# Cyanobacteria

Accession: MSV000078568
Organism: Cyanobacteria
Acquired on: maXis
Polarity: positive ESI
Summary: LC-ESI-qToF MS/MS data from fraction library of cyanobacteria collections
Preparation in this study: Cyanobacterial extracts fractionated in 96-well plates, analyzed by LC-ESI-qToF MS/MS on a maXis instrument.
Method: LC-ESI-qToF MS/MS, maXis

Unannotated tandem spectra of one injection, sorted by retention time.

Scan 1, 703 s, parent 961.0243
Strong [> 10 %]: 480.5135	481.5173	482.5199
Weak [≤ 10 %]: 137.0550	158.9638	200.9536	205.0911	226.9478	244.9324	362.9276	417.1696	425.2533	430.9289	440.7127	456.8479	495.5599	610.8759	692.9614	702.8544	855.8358	863.7493	924.9641

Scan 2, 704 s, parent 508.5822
Strong [> 10 %]: 508.5828
Weak [≤ 10 %]: 226.9531	238.9548	243.9472	246.1771	256.2625	256.3119	260.8993	268.2984	270.3114	359.3943	368.3961	418.0283	423.3024	429.4422	471.1286	475.3066	505.3029	505.5249	506.3361	506.5278	506.5809

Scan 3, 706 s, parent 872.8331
Strong [> 10 %]: 106.9511	158.9642	226.9532	226.9898	362.9285	396.4317	430.9184	498.8951	566.8946	702.8616	770.8659	869.7135
Weak [≤ 10 %]: 276.9560	284.3043	392.2014	455.9175	535.2573	594.2966	634.8790	668.8552	802.8541	838.8244

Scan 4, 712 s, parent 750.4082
Strong [> 10 %]: 709.3800	710.3835	711.3786	712.3855
Weak [≤ 10 %]: 226.9504	430.9127	653.3154	693.3541	694.3520	713.3921	746.8483	750.4052

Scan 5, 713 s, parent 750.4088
Strong [> 10 %]: 709.3791	710.3815	711.3790	712.3800
Weak [≤ 10 %]: 226.9489	362.9243	693.3474	695.3427	713.3823	750.4034

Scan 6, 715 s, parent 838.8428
Strong [> 10 %]: 158.9639	226.9501	294.9418	362.9265	430.9138	566.8906	634.8768	702.8682
Weak [≤ 10 %]: 107.9678	230.9370	265.9700	276.9416	301.1781	320.8670	364.1286	431.9167	497.0218	567.9445	574.8477	705.4641	770.8600	781.6029

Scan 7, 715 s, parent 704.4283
Strong [> 10 %]: 147.1173	158.9664	226.9510	289.0991	292.0186	305.0739	345.1627	346.1661	361.1361	362.1396	362.9279	401.2253	402.2282	404.1499	417.2037	430.9136	498.9027	566.8851	567.9028	634.8677	704.4250
Weak [≤ 10 %]: 348.0780

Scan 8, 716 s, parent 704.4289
Strong [> 10 %]: 147.1178	158.9641	226.9529	289.0991	290.1022	292.0221	305.0769	345.1644	346.1619	349.0878	361.1393	362.9276	365.1403	401.2254	430.9135	498.8964	566.8868	704.4258
Weak [≤ 10 %]: 133.0995	189.1662	404.1413	431.9123

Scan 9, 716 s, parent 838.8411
Strong [> 10 %]: 158.9622	226.9517	294.9425	362.9277	430.9095	566.8857	634.8789	702.8683	770.8468
Weak [≤ 10 %]: 161.0349	227.9494	231.1522	242.9315	336.9286	388.8533	431.0763	498.8961	515.4041	586.4500	703.8751	793.3442	838.8331

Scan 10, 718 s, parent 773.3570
Strong [> 10 %]: 158.9643	226.9511	362.9239	417.0114	419.0209	430.9138	473.0771	475.0841	498.9000	529.1285	566.8890	634.8793	770.8891	773.3546
Weak [≤ 10 %]: 106.0716	161.1340	418.0157	499.8987	531.2388	549.1121	631.4351	771.5043

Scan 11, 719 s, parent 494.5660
Strong [> 10 %]: 226.9518	494.5642
Weak [≤ 10 %]: 158.9642	202.9413	214.1409	242.2443	242.2811	243.2953	254.2924	270.2847	324.8040	331.0427	362.9211	390.8762	395.1770	405.2424	453.7887	464.5143	469.8185	491.5185	492.3116	492.5211

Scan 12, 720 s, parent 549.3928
Strong [> 10 %]: 489.3689	490.3733	549.3922
Weak [≤ 10 %]: 161.1254	195.0967	268.3055	277.1368	281.3173	295.3244	299.1676	430.9182	439.4462	465.2396	482.5304	488.6970	489.1151	489.9486	490.1060	491.3753	492.3835	511.8124	547.3712

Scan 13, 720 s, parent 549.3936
Strong [> 10 %]: 489.3702	490.3737	549.3903
Weak [≤ 10 %]: 158.9829	228.1179	235.1300	241.0632	273.1196	282.3214	289.0345	382.3185	414.3039	481.2641	482.3694	489.3051	491.0840	491.3771	504.5448	506.5944	546.3963	547.3419	547.5878

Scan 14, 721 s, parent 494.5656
Strong [> 10 %]: 226.9507	494.5641
Weak [≤ 10 %]: 120.9888	156.9916	158.9644	182.8953	228.2291	242.2483	242.2761	244.8510	258.0261	260.8889	271.3135	291.1736	294.9413	362.9223	421.2153	427.7846	452.3828	470.2593	492.3123	492.5468

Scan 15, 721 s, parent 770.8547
Strong [> 10 %]: 135.1161	147.1187	158.9631	226.9518	294.9419	345.1615	360.9524	362.9247	417.0047	430.9119	473.0758	474.0775	498.9005	499.9117	566.8894	634.8700	702.8570	767.6201	768.8029
Weak [≤ 10 %]: 268.9876	289.1000	499.9461

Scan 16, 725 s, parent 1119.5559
Strong [> 10 %]: 471.1042	472.1124	473.1026	474.1148	822.8185	936.3400	1061.1981
Weak [≤ 10 %]: 172.1192	198.9717	216.9374	226.9522	287.0346	378.8896	420.8229	472.8997	476.0914	566.8990	672.9042	744.8156	938.7350	1115.8737	1117.5426

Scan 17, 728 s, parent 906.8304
Strong [> 10 %]: 158.9644	226.9513	227.9513	262.1380	294.9365	362.9279	430.9130	498.8996	566.8861	567.8807	600.8897	616.4232	634.8762	702.8629	770.8472
Weak [≤ 10 %]: 283.2669	431.9173	499.9034	582.1090	658.4849	772.8475	902.6023

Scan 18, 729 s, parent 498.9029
Strong [> 10 %]: 158.9666	226.9515	294.9420	362.9264	495.5653	496.3172	496.5721
Weak [≤ 10 %]: 88.0047	90.9814	105.0737	156.9917	184.8899	228.9532	268.3028	295.9341	388.8610	436.4898	456.1202	496.4737	496.5178	496.8093	497.3109

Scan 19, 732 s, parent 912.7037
Strong [> 10 %]: 226.9512	262.1424	430.9099	617.4084	909.6508	912.7015
Weak [≤ 10 %]: 184.0679	210.1497	229.1199	243.9424	294.9327	474.2918	489.2907	498.9007	558.4469	566.8830	620.3906	758.5668	785.5988	846.2537	849.8356	909.7070

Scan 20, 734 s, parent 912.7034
Strong [> 10 %]: 200.9593	226.9505	262.1453	362.9270	363.1998	608.8743	614.8079	658.4940	909.6460	912.7042
Weak [≤ 10 %]: 210.1441	227.9578	263.1414	377.2343	431.9118	437.8498	440.1448	472.9227	479.2948	793.4291	909.7073	910.6655

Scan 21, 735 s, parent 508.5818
Strong [> 10 %]: 508.5808
Weak [≤ 10 %]: 102.0859	135.0536	158.9594	214.1237	216.9170	221.2267	229.9945	242.2761	252.8887	256.2650	256.2984	270.3179	277.1704	284.2899	411.2590	439.1238	442.8664	464.5109	469.3318	493.5496	504.4981

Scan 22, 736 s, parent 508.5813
Strong [> 10 %]: 226.9574	508.5793
Weak [≤ 10 %]: 171.1186	208.9593	222.2371	228.2710	242.2944	243.0868	256.2556	284.3030	303.0807	306.9006	352.2260	373.9815	439.1475	445.3153	462.1154	474.0949	477.2593	505.4995	506.2937	506.5353

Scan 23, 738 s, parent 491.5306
Strong [> 10 %]: 167.1101	186.0885	218.9223	224.2393	226.9507	240.2680	243.2815	270.3155	307.2995	357.1605	453.3583	470.9688	471.8028	488.3397	488.8265	489.3022	489.3363	489.3814	489.5070	489.8092	491.5372

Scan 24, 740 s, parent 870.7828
Strong [> 10 %]: 107.9721	158.9638	226.9524	227.9569	294.9438	352.8891	362.9243	363.9255	430.9185	431.9217	498.9016	566.8884	634.8900	772.8594	834.2919	867.5883
Weak [≤ 10 %]: 135.0144	190.9412	216.1645	277.1839	320.8675	443.8431

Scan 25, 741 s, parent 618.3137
Strong [> 10 %]: 191.1435	315.0576	317.0529	333.0670	334.0663	335.0685	521.2247	522.2277	523.2191	577.2851	578.2878	579.2850	580.2869	615.5821
Weak [≤ 10 %]: 299.0197	316.0624	318.0485	336.0696	343.0642	524.2184	577.2312	616.5675

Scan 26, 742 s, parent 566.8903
Strong [> 10 %]: 123.1198	158.1039	158.9628	209.1289	226.9511	282.3195	284.2910	294.9385	362.9260	420.8182	430.9121	431.9044	431.9285	520.5786
Weak [≤ 10 %]: 142.0724	227.9791	237.1296	267.2041	286.1615	475.3736	533.3497	564.6107

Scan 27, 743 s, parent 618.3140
Strong [> 10 %]: 299.0281	315.0583	316.0593	317.0556	333.0662	334.0692	335.0652	336.0677	521.2230	522.2216	523.2217	524.2276	562.2590	564.2372	577.2859	578.2876	579.2771	580.2797
Weak [≤ 10 %]: 191.1375	219.0911	494.5460	495.5579

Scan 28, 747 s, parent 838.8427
Strong [> 10 %]: 158.9648	226.9513	294.9429	362.9282	430.9146	498.8954	566.8879	634.8718	702.8602	703.8626
Weak [≤ 10 %]: 227.9536	292.9595	381.2959	458.2352	465.0002	530.8307	546.1035	556.2242	562.3384	636.0298	636.8915	699.1041

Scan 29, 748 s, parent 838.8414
Strong [> 10 %]: 158.9650	226.9526	294.9452	362.9252	363.9444	413.3033	430.9106	498.8966	566.8886	634.8789	702.8619
Weak [≤ 10 %]: 227.9823	228.9532	289.9044	406.8949	431.9071	567.8828	632.9154	674.6295	704.8560	754.3566	772.8489

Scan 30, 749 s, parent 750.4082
Strong [> 10 %]: 709.3785	710.3835	711.3784	712.3797
Weak [≤ 10 %]: 226.9481	430.9130	693.3528	713.3828	747.8519	750.4112

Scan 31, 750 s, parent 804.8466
Strong [> 10 %]: 158.9626	226.9491	229.1041	362.9265	430.9099	498.9064	566.8812	634.8748
Weak [≤ 10 %]: 146.1212	268.3016	291.0231	294.9544	295.9431	363.9220	373.1727	420.8830	431.9507	602.1917	634.9338	670.4035	771.8271	802.8146

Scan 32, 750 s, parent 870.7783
Strong [> 10 %]: 147.0006	226.9503	286.9056	294.9383	362.9252	430.9123	431.9218	466.5359	498.9049	566.8886	734.8147	802.7920	866.6249	867.5580
Weak [≤ 10 %]: 158.9566	200.9525	363.9283	405.0452	447.9051	525.6365	702.8588	770.8633

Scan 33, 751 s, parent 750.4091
Strong [> 10 %]: 709.3805	710.3831	711.3793	712.3809
Weak [≤ 10 %]: 226.9531	430.9164	653.3306	654.3301	693.3470	696.3475	713.3860	747.8454	750.4090
